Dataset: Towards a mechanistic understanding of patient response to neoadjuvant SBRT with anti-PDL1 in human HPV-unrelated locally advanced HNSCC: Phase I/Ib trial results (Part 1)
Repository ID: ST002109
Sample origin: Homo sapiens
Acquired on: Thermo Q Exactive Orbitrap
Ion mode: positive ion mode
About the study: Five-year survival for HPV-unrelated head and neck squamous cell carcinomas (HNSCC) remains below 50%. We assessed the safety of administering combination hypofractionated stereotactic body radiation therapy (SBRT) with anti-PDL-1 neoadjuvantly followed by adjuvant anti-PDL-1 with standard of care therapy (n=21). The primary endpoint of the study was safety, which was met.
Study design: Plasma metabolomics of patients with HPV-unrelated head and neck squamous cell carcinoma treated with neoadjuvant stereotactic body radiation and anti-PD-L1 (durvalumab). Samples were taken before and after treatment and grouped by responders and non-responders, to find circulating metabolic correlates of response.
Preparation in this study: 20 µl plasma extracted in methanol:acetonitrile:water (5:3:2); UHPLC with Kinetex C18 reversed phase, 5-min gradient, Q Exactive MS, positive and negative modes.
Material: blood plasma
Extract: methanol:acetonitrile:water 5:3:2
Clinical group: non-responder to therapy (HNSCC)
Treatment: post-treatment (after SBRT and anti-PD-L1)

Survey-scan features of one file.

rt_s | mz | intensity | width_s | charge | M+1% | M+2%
215 | 192.088 | 5.2e4 | 14 | - | - | -
215 | 215.104 | 4.8e4 | 8 | - | - | -
215 | 160.087 | 4.5e4 | 19 | - | - | -
215 | 241.119 | 4.1e4 | 26 | - | - | -
215 | 150.086 | 3.8e4 | 11 | - | - | -
215 | 149.045 | 3.8e4 | 38 | - | - | -
215 | 239.104 | 3.4e4 | 11 | - | - | -
215 | 109.051 | 3.3e4 | 18 | - | - | -
215 | 243.099 | 3.2e4 | 27 | - | - | -
215 | 521.136 | 3.0e4 | 15 | - | - | -
215 | 243.135 | 2.9e4 | 8 | - | - | -
215 | 217.096 | 2.7e4 | 4 | - | - | -
215 | 99.069 | 2.5e4 | 3 | - | - | -
215 | 118.040 | 2.5e4 | 14 | - | - | -
215 | 171.066 | 2.5e4 | 7 | - | - | -
215 | 201.113 | 2.5e4 | 7 | - | - | -
215 | 102.068 | 1.9e4 | 11 | - | - | -
215 | 122.048 | 1.8e4 | 3 | - | - | -
215 | 142.050 | 1.5e4 | 2 | - | - | -
215 | 137.071 | 9.5e4 | 29 | - | - | -
215 | 121.076 | 9.1e4 | 35 | - | - | -
215 | 165.090 | 8.7e4 | 36 | - | - | -
215 | 139.087 | 7.7e4 | 34 | - | - | -
215 | 107.048 | 3.1e4 | 25 | - | - | -
215 | 271.227 | 2.5e4 | 8 | - | - | -
215 | 125.047 | 2.1e4 | 4 | - | - | -
215 | 163.074 | 1.9e4 | 5 | - | - | -
215 | 201.088 | 1.8e4 | 2 | - | - | -
216 | 201.101 | 3.2e4 | 26 | - | - | -
216 | 169.977 | 3.1e4 | 7 | - | - | -
216 | 146.059 | 2.9e4 | 3 | - | - | -
216 | 148.070 | 1.9e4 | 4 | - | - | -
216 | 181.085 | 2.7e4 | 18 | - | - | -
217 | 149.090 | 4.3e4 | 25 | - | - | -
217 | 391.284 | 4.3e4 | 5 | - | - | -
217 | 83.025 | 2.5e4 | 10 | - | - | -
217 | 178.117 | 2.2e4 | 12 | - | - | -
217 | 231.099 | 2.1e4 | 5 | - | - | -
217 | 138.079 | 1.9e4 | 3 | - | - | -
217 | 86.024 | 1.8e4 | 3 | - | - | -
217 | 374.099 | 1.8e4 | 3 | - | - | -
217 | 298.082 | 1.6e4 | 2 | - | - | -
217 | 165.077 | 3.0e5 | 34 | - | - | -
217 | 147.067 | 2.4e5 | 26 | - | - | -
217 | 123.067 | 2.0e5 | 30 | - | - | -
217 | 204.088 | 1.1e5 | 15 | - | - | -
217 | 139.070 | 9.9e4 | 31 | - | - | -
217 | 163.061 | 9.7e4 | 26 | - | - | -
217 | 151.061 | 9.7e4 | 34 | - | - | -
217 | 119.061 | 8.8e4 | 25 | - | - | -
217 | 96.064 | 8.5e4 | 26 | - | - | -
217 | 145.061 | 7.8e4 | 3 | - | - | -
217 | 138.086 | 6.6e4 | 25 | - | - | -
217 | 137.058 | 6.3e4 | 27 | - | - | -
217 | 167.101 | 5.4e4 | 36 | - | - | -
217 | 667.176 | 4.5e4 | 40 | - | - | -
217 | 230.104 | 4.4e4 | 13 | - | - | -
217 | 155.082 | 3.7e4 | 36 | - | - | -
217 | 234.098 | 3.2e4 | 15 | - | - | -
217 | 149.071 | 2.7e4 | 33 | - | - | -
217 | 138.055 | 2.6e4 | 9 | - | - | -
217 | 215.128 | 2.2e4 | 21 | - | - | -
217 | 322.077 | 2.0e4 | 3 | - | - | -
217 | 176.106 | 3.3e5 | 25 | - | - | -
217 | 135.067 | 3.2e5 | 35 | - | - | -
217 | 193.108 | 2.1e5 | 35 | - | - | -
217 | 191.093 | 1.8e5 | 26 | - | - | -
217 | 206.104 | 1.6e5 | 34 | - | - | -
217 | 159.067 | 1.3e5 | 31 | - | - | -
217 | 445.120 | 1.3e5 | 25 | 1 | 32 | -
217 | 220.119 | 1.2e5 | 32 | - | - | -
217 | 93.045 | 1.2e5 | 30 | - | - | -
217 | 132.056 | 1.2e5 | 30 | - | - | -
217 | 519.139 | 1.0e5 | 41 | - | - | -
217 | 162.090 | 1.0e5 | 29 | - | - | -
217 | 174.077 | 9.4e4 | 11 | - | - | -
217 | 133.064 | 9.2e4 | 29 | - | - | -
217 | 162.066 | 8.3e4 | 14 | - | - | -
217 | 187.098 | 7.9e4 | 25 | - | - | -
217 | 110.084 | 7.2e4 | 22 | - | - | -
217 | 109.064 | 7.1e4 | 20 | - | - | -
217 | 227.104 | 6.9e4 | 14 | - | - | -
217 | 114.055 | 6.1e4 | 38 | - | - | -
217 | 82.042 | 6.1e4 | 3 | - | - | -
217 | 125.084 | 5.7e4 | 19 | - | - | -
217 | 101.061 | 5.5e4 | 26 | - | - | -
217 | 147.079 | 5.4e4 | 11 | - | - | -
217 | 113.060 | 5.4e4 | 13 | - | - | -
217 | 189.101 | 4.8e4 | 8 | - | - | -
217 | 158.071 | 4.7e4 | 5 | - | - | -
217 | 66.035 | 4.7e4 | 34 | - | - | -
217 | 594.157 | 4.0e4 | 12 | - | - | -
217 | 84.069 | 3.9e4 | 6 | - | - | -
217 | 86.037 | 3.6e4 | 10 | - | - | -
217 | 171.076 | 3.6e4 | 25 | - | - | -
217 | 118.065 | 3.4e4 | 24 | - | - | -
217 | 148.051 | 3.2e4 | 28 | - | - | -
217 | 198.077 | 3.0e4 | 11 | - | - | -
217 | 83.074 | 2.9e4 | 7 | - | - | -
217 | 226.108 | 2.9e4 | 8 | - | - | -
217 | 151.087 | 2.7e4 | 21 | - | - | -
217 | 131.061 | 2.6e4 | 4 | - | - | -
217 | 595.156 | 2.6e4 | 3 | - | - | -
217 | 194.104 | 2.2e4 | 2 | - | - | -
217 | 203.104 | 2.1e4 | 6 | - | - | -
218 | 167.931 | 2.3e4 | 6 | - | - | -
219 | 127.062 | 2.9e4 | 29 | - | - | -
219 | 201.096 | 2.4e4 | 31 | - | - | -
219 | 145.986 | 2.0e4 | 6 | - | - | -
219 | 165.114 | 1.4e5 | 7 | - | - | -
219 | 128.046 | 5.1e4 | 19 | - | - | -
219 | 192.124 | 4.4e4 | 7 | - | - | -
219 | 142.110 | 4.4e4 | 12 | - | - | -
219 | 110.522 | 2.5e4 | 5 | - | - | -
219 | 164.106 | 2.4e4 | 10 | - | - | -
219 | 173.079 | 2.0e4 | 7 | - | - | -
219 | 151.098 | 2.7e5 | 28 | 1 | 9 | -
219 | 153.114 | 2.3e5 | 4 | - | - | -
219 | 140.045 | 2.1e5 | 30 | - | - | -
219 | 174.090 | 1.7e5 | 35 | - | - | -
219 | 372.101 | 1.4e5 | 40 | - | - | -
219 | 125.108 | 1.1e5 | 4 | - | - | -
219 | 268.104 | 1.1e5 | 50 | - | - | -
219 | 205.108 | 1.0e5 | 37 | - | - | -
219 | 140.118 | 1.0e5 | 7 | - | - | -
219 | 180.100 | 1.0e5 | 8 | - | - | -
219 | 155.129 | 1.0e5 | 4 | - | - | -
219 | 128.082 | 9.9e4 | 7 | - | - | -
219 | 116.071 | 8.8e4 | 35 | - | - | -
219 | 211.082 | 8.5e4 | 8 | - | - | -
219 | 190.109 | 8.3e4 | 26 | - | - | -
219 | 178.109 | 8.0e4 | 34 | - | - | -
219 | 193.072 | 7.7e4 | 7 | - | - | -
219 | 463.130 | 5.7e4 | 41 | - | - | -
219 | 225.098 | 5.6e4 | 14 | - | - | -
219 | 129.102 | 5.3e4 | 3 | - | - | -
219 | 83.082 | 5.1e4 | 8 | - | - | -
219 | 170.092 | 5.1e4 | 37 | - | - | -
219 | 155.069 | 4.5e4 | 38 | - | - | -
219 | 106.050 | 3.9e4 | 9 | - | - | -
219 | 186.087 | 3.9e4 | 4 | - | - | -
219 | 165.031 | 3.9e4 | 29 | - | - | -
219 | 101.048 | 3.8e4 | 6 | - | - | -
219 | 389.111 | 3.7e4 | 12 | - | - | -
219 | 179.056 | 3.5e4 | 30 | - | - | -
219 | 70.030 | 3.4e4 | 34 | - | - | -
219 | 257.114 | 3.1e4 | 15 | - | - | -
219 | 256.263 | 2.9e4 | 6 | - | - | -
219 | 164.118 | 2.8e4 | 30 | - | - | -
219 | 208.083 | 2.8e4 | 11 | - | - | -
219 | 537.149 | 2.7e4 | 11 | - | - | -
219 | 253.216 | 2.6e4 | 3 | - | - | -
219 | 130.098 | 2.6e4 | 8 | - | - | -
219 | 269.211 | 2.3e4 | 6 | - | - | -
219 | 199.181 | 2.1e4 | 6 | - | - | -
219 | 114.030 | 2.0e4 | 5 | - | - | -
219 | 75.032 | 1.8e4 | 5 | - | - | -
219 | 131.534 | 1.8e4 | 3 | - | - | -
219 | 207.107 | 1.6e4 | 4 | - | - | -
220 | 80.050 | 3.5e5 | 35 | - | - | -
220 | 109.076 | 3.5e5 | 35 | - | - | -
220 | 111.056 | 3.1e5 | 21 | - | - | -
220 | 126.066 | 2.8e5 | 36 | - | - | -
220 | 200.093 | 2.4e5 | 31 | - | - | -
220 | 112.051 | 2.2e5 | 31 | - | - | -
220 | 202.109 | 2.1e5 | 27 | - | - | -
220 | 156.077 | 2.0e5 | 40 | - | - | -
220 | 167.093 | 2.0e5 | 39 | - | - | -
220 | 142.061 | 1.9e5 | 36 | - | - | -
220 | 136.062 | 1.9e5 | 42 | - | - | -
220 | 177.113 | 1.8e5 | 30 | - | - | -
220 | 150.103 | 1.6e5 | 33 | - | - | -
220 | 136.051 | 1.5e5 | 28 | - | - | -
220 | 195.088 | 1.3e5 | 39 | - | - | -
220 | 105.045 | 1.3e5 | 25 | - | - | -
220 | 143.931 | 1.2e5 | 31 | - | - | -
220 | 133.051 | 1.1e5 | 26 | - | - | -
220 | 181.072 | 1.1e5 | 36 | - | - | -
220 | 168.077 | 1.1e5 | 38 | - | - | -
220 | 79.030 | 1.0e5 | 26 | - | - | -
220 | 180.077 | 9.8e4 | 30 | - | - | -
220 | 123.092 | 8.8e4 | 28 | - | - | -
220 | 73.072 | 8.5e4 | 29 | - | - | -
220 | 181.108 | 8.4e4 | 36 | - | - | -
220 | 139.061 | 8.2e4 | 6 | - | - | -
220 | 172.072 | 7.7e4 | 5 | - | - | -
220 | 108.069 | 7.3e4 | 35 | - | - | -
220 | 182.092 | 6.4e4 | 10 | - | - | -
220 | 155.093 | 5.9e4 | 11 | - | - | -
220 | 168.040 | 5.8e4 | 7 | - | - | -
220 | 355.070 | 5.8e4 | 28 | - | - | -
220 | 67.030 | 5.6e4 | 10 | - | - | -
220 | 82.043 | 5.3e4 | 6 | - | - | -
220 | 204.124 | 5.3e4 | 23 | - | - | -
220 | 171.149 | 4.8e4 | 41 | - | - | -
220 | 128.071 | 4.8e4 | 6 | - | - | -
220 | 130.061 | 4.7e4 | 7 | - | - | -
220 | 152.045 | 4.3e4 | 27 | - | - | -
220 | 167.056 | 4.0e4 | 6 | - | - | -
220 | 155.118 | 4.0e4 | 6 | - | - | -
220 | 89.508 | 3.8e4 | 9 | - | - | -
220 | 202.072 | 3.8e4 | 30 | - | - | -
220 | 116.046 | 3.7e4 | 6 | - | - | -
220 | 219.107 | 3.5e4 | 7 | - | - | -
220 | 169.145 | 3.4e4 | 4 | - | - | -
220 | 94.041 | 3.2e4 | 36 | - | - | -
220 | 197.067 | 3.2e4 | 7 | - | - | -
220 | 184.957 | 2.8e4 | 37 | - | - | -
220 | 103.956 | 2.2e4 | 4 | - | - | -
220 | 221.140 | 1.8e4 | 5 | - | - | -
220 | 84.056 | 3.5e5 | 35 | - | - | -
220 | 100.051 | 3.2e5 | 30 | - | - | -
220 | 128.118 | 2.9e5 | 6 | - | - | -
220 | 129.066 | 2.3e5 | 7 | - | - | -
220 | 138.103 | 2.0e5 | 36 | - | - | -
220 | 82.066 | 1.9e5 | 31 | - | - | -
220 | 74.048 | 1.8e5 | 28 | - | - | -
220 | 125.082 | 1.6e5 | 40 | - | - | -
220 | 154.061 | 1.4e5 | 39 | - | - | -
220 | 115.087 | 1.4e5 | 7 | - | - | -
220 | 72.082 | 1.3e5 | 6 | - | - | -
220 | 88.040 | 9.9e4 | 7 | - | - | -
220 | 156.040 | 8.3e4 | 5 | - | - | -
220 | 131.045 | 8.1e4 | 4 | - | - | -
220 | 142.098 | 7.2e4 | 7 | - | - | -
220 | 101.108 | 6.8e4 | 4 | - | - | -
220 | 162.103 | 6.6e4 | 35 | - | - | -
220 | 158.093 | 6.1e4 | 8 | - | - | -
220 | 127.039 | 5.0e4 | 22 | - | - | -
220 | 179.129 | 4.8e4 | 9 | - | - | -
220 | 520.139 | 4.3e4 | 11 | - | - | -
220 | 139.123 | 4.1e4 | 4 | - | - | -
220 | 116.058 | 4.1e4 | 11 | - | - | -
220 | 169.072 | 3.8e4 | 14 | - | - | -
220 | 127.074 | 3.6e4 | 23 | - | - | -
220 | 169.108 | 3.5e4 | 6 | - | - | -
220 | 103.087 | 3.5e4 | 7 | - | - | -
220 | 89.035 | 2.7e4 | 3 | - | - | -
220 | 127.123 | 2.7e4 | 4 | - | - | -
220 | 222.098 | 2.7e4 | 35 | - | - | -
220 | 92.038 | 2.6e4 | 15 | - | - | -
220 | 206.067 | 2.5e4 | 19 | - | - | -
220 | 155.056 | 2.4e4 | 6 | - | - | -
220 | 70.066 | 1.9e5 | 6 | - | - | -
220 | 152.118 | 7.8e4 | 7 | - | - | -
220 | 139.050 | 7.1e4 | 35 | - | - | -
220 | 139.098 | 5.3e4 | 7 | - | - | -
220 | 255.232 | 3.4e4 | 25 | - | - | -
220 | 181.145 | 2.6e4 | 4 | - | - | -
220 | 159.113 | 2.1e4 | 3 | - | - | -
221 | 167.129 | 6.8e4 | 7 | - | - | -
221 | 170.056 | 5.4e4 | 30 | - | - | -
221 | 83.041 | 4.4e4 | 6 | - | - | -
221 | 114.068 | 3.7e4 | 9 | - | - | -
221 | 73.077 | 2.9e4 | 7 | - | - | -
221 | 180.124 | 2.9e4 | 8 | - | - | -
221 | 271.227 | 2.7e4 | 8 | - | - | -
221 | 239.133 | 1.8e4 | 3 | - | - | -
221 | 88.076 | 1.4e5 | 8 | - | - | -
221 | 154.134 | 4.3e4 | 6 | - | - | -
221 | 224.012 | 3.3e4 | 4 | - | - | -
221 | 595.156 | 3.0e4 | 4 | - | - | -
221 | 205.017 | 2.8e4 | 6 | - | - | -
221 | 213.983 | 2.8e4 | 5 | - | - | -
221 | 76.060 | 2.7e4 | 2 | - | - | -
221 | 156.066 | 2.5e4 | 4 | - | - | -
221 | 205.096 | 2.4e4 | 16 | - | - | -
221 | 611.167 | 2.2e4 | 4 | - | - | -
221 | 194.112 | 2.0e4 | 4 | - | - | -
221 | 264.090 | 2.0e4 | 3 | - | - | -
221 | 168.096 | 1.9e4 | 6 | - | - | -
221 | 144.102 | 3.2e4 | 8 | - | - | -
222 | 128.107 | 3.0e4 | 31 | - | - | -
222 | 151.087 | 2.0e4 | 3 | - | - | -
223 | 182.985 | 3.2e5 | 3 | - | - | -
223 | 125.091 | 2.9e5 | 3 | - | - | -
223 | 117.022 | 4.9e4 | 5 | - | - | -
223 | 169.977 | 4.2e4 | 3 | - | - | -
223 | 176.101 | 4.0e4 | 27 | - | - | -
223 | 133.076 | 4.0e4 | 14 | - | - | -
223 | 158.071 | 3.4e4 | 3 | - | - | -
223 | 135.092 | 3.0e4 | 13 | - | - | -
223 | 199.988 | 2.8e4 | 4 | - | - | -
223 | 86.085 | 2.7e4 | 6 | - | - | -
223 | 176.082 | 2.4e4 | 5 | - | - | -
223 | 185.082 | 2.0e4 | 4 | - | - | -
223 | 155.056 | 1.7e4 | 2 | - | - | -
223 | 165.983 | 5.0e4 | 3 | - | - | -
223 | 147.079 | 3.6e4 | 2 | - | - | -
223 | 154.093 | 2.1e4 | 4 | - | - | -
223 | 215.128 | 2.0e4 | 3 | - | - | -
223 | 115.076 | 1.6e4 | 3 | - | - | -
224 | 110.522 | 2.8e4 | 3 | - | - | -
224 | 137.107 | 2.4e4 | 13 | - | - | -
224 | 338.342 | 4.8e4 | 5 | - | - | -
224 | 82.639 | 4.0e4 | 4 | - | - | -
224 | 449.360 | 3.8e4 | 4 | - | - | -
224 | 282.279 | 1.9e4 | 5 | - | - | -
225 | 138.907 | 1.2e4 | 2 | - | - | -
226 | 130.533 | 2.9e4 | 3 | - | - | -
226 | 838.510 | 2.9e4 | 2 | - | - | -
226 | 840.524 | 1.6e4 | 2 | - | - | -
226 | 80.949 | 2.0e5 | 3 | - | - | -
226 | 82.946 | 7.0e4 | 7 | - | - | -
226 | 121.975 | 2.4e4 | 6 | - | - | -
227 | 780.551 | 3.3e5 | 4 | 1 | 50 | -
227 | 89.069 | 3.0e5 | 3 | - | - | -
227 | 226.951 | 2.6e5 | 2 | - | - | -
227 | 158.964 | 1.5e5 | 2 | - | - | -
227 | 216.923 | 1.2e5 | 2 | - | - | -
227 | 804.551 | 1.2e5 | 3 | 1 | 58 | -
227 | 132.003 | 8.6e4 | 2 | - | - | -
227 | 796.582 | 4.9e4 | 3 | - | - | -
227 | 830.566 | 4.7e4 | 3 | - | - | -
227 | 218.920 | 4.3e4 | 1 | - | - | -
227 | 848.537 | 3.6e4 | 2 | - | - | -
227 | 96.922 | 3.0e4 | 3 | - | - | -
227 | 88.068 | 2.8e4 | 3 | - | - | -
227 | 850.553 | 2.6e4 | 2 | - | - | -
227 | 135.003 | 2.2e4 | 2 | - | - | -
227 | 148.935 | 1.7e4 | 2 | - | - | -
227 | 88.113 | 2.2e5 | 1 | - | - | -
227 | 130.159 | 2.1e5 | 1 | - | - | -
227 | 115.558 | 2.0e5 | 2 | - | - | -
227 | 192.062 | 2.0e5 | 2 | - | - | -
227 | 185.023 | 1.4e5 | 2 | - | - | -
227 | 103.956 | 1.3e5 | 1 | - | - | -
227 | 113.518 | 1.2e5 | 1 | - | - | -
227 | 115.059 | 1.1e5 | 2 | - | - | -
227 | 146.118 | 1.0e5 | 2 | - | - | -
227 | 169.046 | 1.0e5 | 1 | - | - | -
227 | 173.067 | 9.3e4 | 1 | - | - | -
227 | 247.167 | 8.1e4 | 1 | - | - | -
227 | 725.557 | 7.6e4 | 4 | - | - | -
227 | 74.531 | 7.4e4 | 2 | - | - | -
227 | 100.113 | 7.4e4 | 1 | - | - | -
227 | 122.097 | 7.3e4 | 1 | - | - | -
227 | 118.123 | 7.3e4 | 1 | - | - | -
227 | 75.101 | 7.0e4 | 1 | - | - | -
227 | 105.954 | 6.5e4 | 1 | - | - | -
227 | 108.081 | 6.1e4 | 2 | - | - | -
227 | 150.128 | 5.8e4 | 1 | - | - | -
227 | 222.954 | 4.2e4 | 1 | - | - | -
227 | 389.973 | 4.1e4 | 2 | - | - | -
227 | 136.112 | 3.3e4 | 2 | - | - | -
227 | 194.154 | 3.3e4 | 1 | - | - | -
227 | 796.525 | 3.0e4 | 4 | - | - | -
227 | 820.525 | 2.9e4 | 2 | - | - | -
227 | 194.118 | 2.8e4 | 2 | - | - | -
227 | 833.587 | 2.5e4 | 3 | - | - | -
227 | 798.539 | 2.4e4 | 2 | - | - | -
227 | 124.544 | 1.7e5 | 3 | - | - | -
227 | 94.544 | 1.1e5 | 2 | - | - | -
227 | 143.061 | 8.8e4 | 3 | - | - | -
227 | 74.033 | 8.6e4 | 2 | - | - | -
227 | 95.546 | 7.2e4 | 1 | - | - | -
227 | 227.154 | 7.1e4 | 1 | - | - | -
227 | 86.097 | 6.1e4 | 2 | - | - | -
227 | 113.036 | 5.8e4 | 1 | - | - | -
227 | 132.102 | 5.3e4 | 2 | - | - | -
227 | 225.139 | 4.8e4 | 1 | - | - | -
228 | 104.031 | 2.8e5 | 7 | - | - | -
228 | 102.533 | 1.7e5 | 7 | - | - | -
228 | 202.509 | 1.0e5 | 5 | - | - | -
228 | 103.032 | 9.1e4 | 6 | - | - | -
228 | 800.616 | 4.7e4 | 2 | - | - | -
228 | 410.762 | 3.0e5 | 2 | 2 | 41 | -
228 | 237.020 | 2.2e5 | 7 | - | - | -
228 | 354.932 | 2.1e5 | 2 | - | - | -
228 | 399.770 | 2.1e5 | 2 | 2 | 52 | -
228 | 391.778 | 2.0e5 | 3 | 2 | 50 | -
228 | 221.994 | 1.9e5 | 3 | - | - | -
228 | 224.988 | 1.8e5 | 8 | - | - | -
228 | 412.777 | 1.8e5 | 3 | 2 | 44 | -
228 | 749.588 | 1.8e5 | 3 | - | - | -
228 | 182.962 | 1.6e5 | 13 | - | - | -
228 | 756.553 | 1.6e5 | 4 | - | - | -
228 | 542.322 | 1.6e5 | 4 | - | - | -
228 | 478.293 | 1.4e5 | 3 | - | - | -
228 | 411.769 | 1.3e5 | 2 | 2 | 45 | -
228 | 301.168 | 1.2e5 | 1 | - | - | -
228 | 280.655 | 1.2e5 | 5 | - | - | -
228 | 834.600 | 1.1e5 | 4 | - | - | -
228 | 291.647 | 8.5e4 | 1 | - | - | -
228 | 198.011 | 8.2e4 | 7 | - | - | -
228 | 420.283 | 8.2e4 | 1 | - | - | -
228 | 518.323 | 6.9e4 | 1 | - | - | -
228 | 82.015 | 6.8e4 | 2 | - | - | -
228 | 423.769 | 6.6e4 | 1 | - | - | -
228 | 182.033 | 6.4e4 | 2 | - | - | -
228 | 412.293 | 6.4e4 | 2 | - | - | -
228 | 179.991 | 6.1e4 | 1 | - | - | -
228 | 156.984 | 5.1e4 | 1 | - | - | -
228 | 111.541 | 2.2e5 | 5 | - | - | -
228 | 191.014 | 1.3e5 | 4 | - | - | -
228 | 689.559 | 1.3e5 | 5 | - | - | -
228 | 133.993 | 1.3e5 | 6 | - | - | -
228 | 342.278 | 1.3e5 | 5 | - | - | -
228 | 811.667 | 1.1e5 | 4 | - | - | -
228 | 207.018 | 8.9e4 | 6 | - | - | -
